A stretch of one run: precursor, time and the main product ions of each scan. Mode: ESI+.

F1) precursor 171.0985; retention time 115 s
moz:111.0402; y:102
moz:144.1004; y:145
moz:171.0985; y:999

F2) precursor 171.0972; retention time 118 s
moz:111.0865; y:999
moz:152.0780; y:954

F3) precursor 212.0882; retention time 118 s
moz:112.9957; y:999
moz:168.0288; y:810

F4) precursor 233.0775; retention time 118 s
moz:186.1253; y:867
moz:204.9500; y:999

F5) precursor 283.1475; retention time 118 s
moz:89.0539; y:739
moz:95.0885; y:999
moz:112.0854; y:858
moz:115.0779; y:739
moz:123.1181; y:891
moz:157.1337; y:880
moz:167.1118; y:674
moz:177.1153; y:608
moz:177.1600; y:597
moz:181.1576; y:663
moz:191.1043; y:891
moz:194.0286; y:511
moz:207.0714; y:587
moz:207.2053; y:565
moz:226.2226; y:554
moz:236.0199; y:576
moz:247.0933; y:760
moz:260.0366; y:543
moz:261.0781; y:641
moz:261.2471; y:608
moz:265.2564; y:728
moz:266.1089; y:511

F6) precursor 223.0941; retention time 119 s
moz:112.9713; y:999
moz:117.0939; y:180
moz:158.9801; y:949
moz:159.9619; y:370
moz:163.0833; y:440
moz:175.1153; y:330
moz:180.1074; y:350
moz:192.0521; y:190
moz:199.0678; y:500

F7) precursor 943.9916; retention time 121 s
moz:190.8713; y:20
moz:251.1276; y:60
moz:283.1494; y:30
moz:285.9893; y:74
moz:296.9668; y:109
moz:392.0222; y:83
moz:408.1071; y:22
moz:513.1610; y:31
moz:524.2793; y:58
moz:539.1110; y:29
moz:704.0628; y:37
moz:705.1926; y:59
moz:861.3316; y:53
moz:870.1979; y:32
moz:882.0237; y:72
moz:910.1139; y:40
moz:943.9890; y:999

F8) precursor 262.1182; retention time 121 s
moz:120.0762; y:699
moz:133.1003; y:471
moz:153.0874; y:728
moz:156.0785; y:457
moz:159.1305; y:243
moz:194.9029; y:457
moz:200.1113; y:528
moz:215.1464; y:999
moz:225.1422; y:956
moz:239.0516; y:514
moz:243.2353; y:585

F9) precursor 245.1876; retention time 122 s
moz:85.0339; y:504
moz:86.0933; y:675
moz:169.0480; y:561
moz:184.1012; y:514
moz:185.1138; y:380
moz:188.0670; y:732
moz:199.1777; y:761
moz:203.0691; y:999
moz:212.0416; y:628

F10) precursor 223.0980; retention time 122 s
moz:95.0877; y:815
moz:159.9677; y:524
moz:162.0698; y:427
moz:181.0073; y:582
moz:205.0846; y:999
moz:205.1925; y:136
moz:207.1014; y:553
moz:219.0337; y:417

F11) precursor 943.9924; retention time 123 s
moz:184.9938; y:74
moz:187.0423; y:42
moz:227.9209; y:74
moz:229.1155; y:61
moz:260.0739; y:84
moz:261.1581; y:50
moz:400.9903; y:62
moz:477.1127; y:43
moz:499.0465; y:60
moz:501.1604; y:62
moz:533.2217; y:48
moz:609.5048; y:43
moz:610.0462; y:46
moz:702.0891; y:50
moz:763.9936; y:78
moz:785.9556; y:42
moz:807.1555; y:40
moz:827.3108; y:40
moz:842.2908; y:37
moz:903.3771; y:66
moz:920.9739; y:40
moz:943.9953; y:999

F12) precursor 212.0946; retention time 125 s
moz:81.0713; y:112
moz:149.0600; y:999
moz:150.0774; y:514
moz:151.1236; y:401
moz:169.1326; y:850
moz:172.9677; y:560
moz:175.1234; y:299
moz:184.9731; y:532
moz:188.9924; y:457
moz:195.1141; y:560

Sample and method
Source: Homo sapiens
Instrument: maXis
Preparation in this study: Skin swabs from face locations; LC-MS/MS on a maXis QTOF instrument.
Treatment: no cleanser (washout, water only)
Time: end of washout, week 4
Material: facial skin swab
Project: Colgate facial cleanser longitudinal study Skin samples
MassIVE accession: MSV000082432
